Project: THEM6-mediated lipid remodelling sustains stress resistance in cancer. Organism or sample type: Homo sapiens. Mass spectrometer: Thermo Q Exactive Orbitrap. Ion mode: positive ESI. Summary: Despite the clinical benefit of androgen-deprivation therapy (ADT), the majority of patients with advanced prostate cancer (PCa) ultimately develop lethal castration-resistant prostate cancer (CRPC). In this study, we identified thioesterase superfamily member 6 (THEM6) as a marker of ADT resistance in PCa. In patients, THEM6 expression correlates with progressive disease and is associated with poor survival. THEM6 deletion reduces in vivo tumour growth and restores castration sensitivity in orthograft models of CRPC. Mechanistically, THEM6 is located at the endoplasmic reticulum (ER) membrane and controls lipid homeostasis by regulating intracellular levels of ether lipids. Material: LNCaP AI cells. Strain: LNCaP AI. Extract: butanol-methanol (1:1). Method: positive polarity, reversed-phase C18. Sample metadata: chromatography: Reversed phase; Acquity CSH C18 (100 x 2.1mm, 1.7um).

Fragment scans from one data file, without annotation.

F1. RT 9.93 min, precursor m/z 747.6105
184.0734 (100), 185.0768 (12), 605.5505 (7), 606.5542 (75), 747.6095 (5)

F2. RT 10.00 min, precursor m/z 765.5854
102.1278 (100), 184.7901 (9), 222.8698 (9), 424.5200 (10), 531.8808 (8), 556.6950 (10), 727.3077 (10), 765.5852 (86)

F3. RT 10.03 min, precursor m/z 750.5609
88.1122 (100), 184.0734 (62), 185.0769 (17), 186.0790 (4)

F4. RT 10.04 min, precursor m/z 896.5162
102.8225 (4), 156.4183 (4), 167.9797 (4), 231.5111 (4), 798.5388 (100)

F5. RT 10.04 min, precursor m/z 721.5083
59.0608 (100), 84.5556 (7), 148.2735 (8), 173.6591 (8), 183.6149 (9), 184.0731 (12), 197.2722 (9)

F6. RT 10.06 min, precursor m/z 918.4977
103.9294 (3), 125.1501 (4), 167.9793 (5), 202.1772 (4), 238.1384 (4), 798.4055 (6), 798.5418 (100)

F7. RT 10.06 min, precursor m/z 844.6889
68.0920 (11), 184.0735 (22), 282.2794 (68), 300.2877 (12), 308.2115 (11), 659.5899 (47), 664.6207 (100), 682.6323 (14)

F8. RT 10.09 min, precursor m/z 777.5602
71.9014 (5), 79.9463 (6), 120.9664 (14), 164.0081 (42), 164.8028 (5), 184.0735 (100), 185.0768 (31), 186.0785 (24), 636.5336 (33), 734.5192 (77), 777.5597 (47)

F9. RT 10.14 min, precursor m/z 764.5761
59.0496 (4), 73.0548 (4), 87.9443 (3), 102.1279 (100), 171.0743 (3), 262.2530 (18), 264.2911 (3), 278.1417 (3), 310.0538 (4), 325.2030 (3), 548.8747 (4)

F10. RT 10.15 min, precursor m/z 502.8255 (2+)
88.1122 (35), 164.9303 (26), 266.8778 (22), 284.8893 (68), 306.8697 (11), 368.8278 (20), 386.8374 (100), 404.8476 (93)

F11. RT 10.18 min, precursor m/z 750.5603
88.1122 (100), 184.0734 (64), 185.0773 (18), 186.0780 (6)

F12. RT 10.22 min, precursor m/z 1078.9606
110.0525 (6), 145.8317 (6), 164.1277 (6), 264.2693 (9), 282.2785 (12), 300.2899 (9), 396.9963 (7), 630.6065 (13), 648.6295 (100), 666.6396 (27), 728.9052 (7), 997.1126 (7)

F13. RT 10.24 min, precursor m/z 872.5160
126.0803 (4), 237.0789 (4), 283.9693 (4), 385.1017 (4), 774.5390 (100)

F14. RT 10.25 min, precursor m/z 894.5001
184.0727 (51), 185.0770 (7), 210.8863 (5), 347.2615 (7), 774.5384 (100), 857.7452 (7)

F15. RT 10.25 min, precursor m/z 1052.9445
282.2788 (15), 300.2898 (12), 314.7669 (8), 319.3633 (8), 543.3273 (8), 547.7844 (8), 622.6140 (100), 640.6212 (17)

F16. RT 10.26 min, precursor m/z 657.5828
57.0701 (24), 71.0856 (30), 80.9631 (22), 95.0854 (22), 130.8945 (22), 151.9459 (23), 174.1627 (21), 532.0361 (25), 546.5225 (27), 581.4019 (24), 657.5745 (100)

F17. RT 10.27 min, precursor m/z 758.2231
73.0469 (23), 149.0454 (21), 167.0561 (8), 181.8472 (6), 184.0732 (42), 221.0862 (8), 225.0431 (6), 239.0953 (30), 281.0502 (24), 285.0092 (8), 299.0610 (100), 339.2910 (10), 340.2908 (11), 355.0693 (35), 359.0300 (49), 367.3201 (29), 368.3233 (28), 390.2770 (9), 391.2794 (6), 415.0375 (37), 429.0873 (36), 503.1019 (6)

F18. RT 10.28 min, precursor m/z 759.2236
73.0470 (15), 149.0448 (20), 153.8885 (10), 184.0733 (89), 193.1353 (9), 281.0501 (10), 299.0622 (100), 300.0622 (45), 355.0698 (21), 356.0705 (13), 359.0286 (39), 360.0315 (22), 416.0371 (19), 429.0897 (16), 430.0906 (13), 553.0007 (10), 682.6827 (10)

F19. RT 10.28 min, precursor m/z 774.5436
184.0734 (100)

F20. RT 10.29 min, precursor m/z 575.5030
65.9727 (4), 73.9428 (4), 95.0860 (6), 153.9389 (4), 241.1029 (5), 266.8951 (4), 351.0833 (6), 541.5016 (6), 550.1131 (5), 575.5023 (100)

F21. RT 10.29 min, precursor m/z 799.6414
184.0734 (100), 185.0771 (4), 658.5858 (32)

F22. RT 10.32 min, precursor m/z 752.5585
88.1121 (60), 120.9662 (43), 145.9981 (16), 164.0080 (100), 441.2354 (18), 530.5289 (12), 589.5558 (10), 611.5314 (16), 701.3254 (12), 709.5171 (97), 752.5518 (64)

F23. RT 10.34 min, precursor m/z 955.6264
78.0872 (7), 82.9802 (9), 101.0308 (9), 120.9893 (8), 236.9478 (8), 404.2710 (8), 652.5971 (41), 776.5948 (100), 835.6630 (67)

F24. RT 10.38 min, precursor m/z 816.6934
184.0735 (100), 185.0772 (10), 186.0780 (6)

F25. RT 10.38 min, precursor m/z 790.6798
184.0735 (100), 185.0769 (15), 186.0775 (9)

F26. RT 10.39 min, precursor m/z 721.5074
59.0608 (100), 90.9120 (7), 95.0393 (8), 136.0261 (8), 159.8515 (7), 160.1716 (8), 335.8044 (11), 514.9301 (9), 623.3604 (11), 656.3250 (11)

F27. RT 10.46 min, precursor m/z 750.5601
88.1122 (100)

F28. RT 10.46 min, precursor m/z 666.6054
52.0528 (77), 88.1129 (84), 88.8946 (80), 167.1811 (100)

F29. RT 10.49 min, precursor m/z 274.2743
267.8812 (1), 274.2741 (100)

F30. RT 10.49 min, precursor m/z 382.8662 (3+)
142.9485 (8), 164.9302 (65), 244.8964 (5), 262.9070 (18), 266.8785 (39), 284.8890 (100), 346.8444 (4), 364.8565 (5)

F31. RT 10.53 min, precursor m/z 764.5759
102.1279 (100), 113.9785 (5), 142.9482 (10), 162.9441 (6), 177.1343 (5), 275.3253 (6), 281.2928 (5), 355.7967 (5), 610.9509 (6), 663.8193 (6), 718.2485 (6)

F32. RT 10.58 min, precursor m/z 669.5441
56.9369 (3), 68.8818 (3), 81.9912 (3), 92.0398 (3), 234.1897 (4), 407.8095 (4), 613.6488 (4), 669.5427 (100)

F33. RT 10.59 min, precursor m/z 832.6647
67.0141 (2), 73.0293 (2), 184.0741 (4), 258.9874 (2), 525.6091 (3), 614.3588 (2), 832.6640 (100)

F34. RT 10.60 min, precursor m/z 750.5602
88.1122 (100)

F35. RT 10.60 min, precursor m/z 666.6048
55.0688 (61), 59.0495 (68), 63.1112 (65), 75.6230 (60), 130.6813 (100), 161.9137 (70)

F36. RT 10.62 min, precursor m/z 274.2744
107.0825 (1), 256.2634 (1), 274.2741 (100)

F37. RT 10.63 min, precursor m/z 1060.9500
116.0509 (6), 183.1753 (6), 264.2687 (100), 421.2202 (9), 447.5422 (8), 548.3662 (7), 614.6190 (9), 630.6138 (10), 645.5811 (7), 742.0433 (8), 752.0745 (8), 983.4887 (9)

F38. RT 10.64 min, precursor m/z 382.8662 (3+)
142.9483 (8), 164.9300 (70), 244.8965 (9), 262.9068 (20), 266.8783 (43), 284.8889 (100), 346.8433 (4), 364.8553 (5), 382.8657 (3)

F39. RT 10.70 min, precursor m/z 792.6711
84.8906 (7), 184.0734 (48), 185.0764 (11), 262.2526 (80), 264.2687 (100), 328.1430 (8), 542.8084 (9), 612.6076 (14), 792.6695 (20)

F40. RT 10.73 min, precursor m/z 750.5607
88.1122 (100)

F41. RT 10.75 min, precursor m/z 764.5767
65.0744 (3), 102.1278 (100), 540.8397 (5), 550.7620 (4)

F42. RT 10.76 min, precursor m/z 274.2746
86.8827 (1), 274.2741 (100)

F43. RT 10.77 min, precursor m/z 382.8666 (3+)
142.9483 (9), 164.9301 (64), 244.8960 (7), 262.9068 (18), 266.8783 (42), 284.8890 (100), 346.8448 (4), 364.8555 (5)

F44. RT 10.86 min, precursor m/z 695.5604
52.0990 (9), 55.2236 (8), 56.4258 (7), 61.3491 (7), 63.8270 (7), 113.2503 (10), 140.5402 (8), 695.5585 (100)

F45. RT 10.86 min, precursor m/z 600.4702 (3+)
133.0856 (18), 177.1119 (8), 284.8896 (12), 386.8381 (27), 404.8475 (100), 415.2526 (35), 441.7479 (4), 522.7664 (3), 548.3829 (3), 794.4540 (4), 907.7589 (4), 1436.6080 (4), 1553.9023 (5), 1766.2246 (5)

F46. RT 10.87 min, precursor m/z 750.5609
88.1122 (100)

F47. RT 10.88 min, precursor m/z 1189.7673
149.0224 (4), 274.9694 (100), 339.2895 (51), 577.5195 (71), 613.2484 (42), 851.4742 (21), 1074.8242 (5)

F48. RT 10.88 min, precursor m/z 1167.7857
81.0699 (5), 83.0853 (3), 95.0858 (4), 265.2538 (4), 339.2898 (100), 375.3931 (3), 402.1298 (3), 482.0593 (4), 577.5201 (80), 692.7727 (3), 800.8163 (4)

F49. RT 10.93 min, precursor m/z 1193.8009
95.0853 (5), 97.1011 (4), 131.0722 (4), 137.0744 (4), 163.9232 (5), 265.2534 (5), 339.2893 (100), 355.2834 (5), 384.3746 (6), 458.4569 (5), 546.0883 (5), 603.5358 (89), 1103.8743 (6)

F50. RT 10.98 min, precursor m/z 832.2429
73.0470 (10), 167.0553 (11), 184.0740 (40), 214.0172 (10), 221.0852 (16), 239.0956 (20), 281.0504 (16), 285.0094 (12), 299.0616 (72), 341.0174 (9), 354.8632 (9), 355.0707 (100), 359.0305 (11), 429.0890 (13), 551.4224 (10)

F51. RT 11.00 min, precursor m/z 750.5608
88.1122 (100)

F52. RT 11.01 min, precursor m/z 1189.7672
256.9584 (11), 274.9697 (16), 339.2897 (17), 441.2372 (6), 577.5180 (21), 587.2376 (3), 595.2374 (13), 613.2521 (100), 1189.7648 (14)

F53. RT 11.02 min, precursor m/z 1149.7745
95.0857 (6), 97.1010 (4), 238.2146 (4), 339.2877 (10), 577.5195 (100), 980.3656 (4)

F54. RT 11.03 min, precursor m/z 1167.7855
81.0700 (4), 83.0856 (4), 95.0856 (7), 109.1012 (3), 239.2366 (3), 265.2517 (3), 339.2899 (13), 577.5197 (100), 603.5311 (5)

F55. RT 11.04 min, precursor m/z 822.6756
184.0735 (100)

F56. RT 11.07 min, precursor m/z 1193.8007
95.0855 (3), 265.2511 (11), 339.2898 (18), 603.5355 (100)

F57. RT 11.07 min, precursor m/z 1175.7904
186.7942 (6), 190.1529 (6), 256.0831 (6), 265.2511 (8), 332.3455 (6), 339.2870 (6), 489.7211 (6), 499.3585 (6), 603.5338 (100), 868.4379 (6)

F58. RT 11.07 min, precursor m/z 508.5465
99.9342 (2), 220.1679 (2), 367.3264 (3), 508.5450 (100)

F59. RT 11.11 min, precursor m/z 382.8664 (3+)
142.9484 (8), 164.9302 (65), 244.8966 (6), 262.9070 (18), 266.8785 (40), 284.8891 (100), 346.8446 (4), 364.8563 (6)

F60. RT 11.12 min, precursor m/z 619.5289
65.9662 (2), 117.9098 (2), 149.9463 (2), 173.2202 (2), 184.0455 (2), 196.1270 (2), 201.9318 (3), 619.5278 (100)

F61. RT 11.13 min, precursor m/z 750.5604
88.1122 (100)

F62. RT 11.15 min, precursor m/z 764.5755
60.0810 (3), 68.0353 (3), 88.1121 (5), 102.1278 (100), 197.8632 (4)

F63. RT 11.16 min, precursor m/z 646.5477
60.0570 (3), 86.0977 (4), 181.2029 (4), 239.0157 (4), 347.1768 (10), 385.2311 (5), 441.2921 (40), 506.2625 (5), 591.3928 (6), 646.5486 (100)
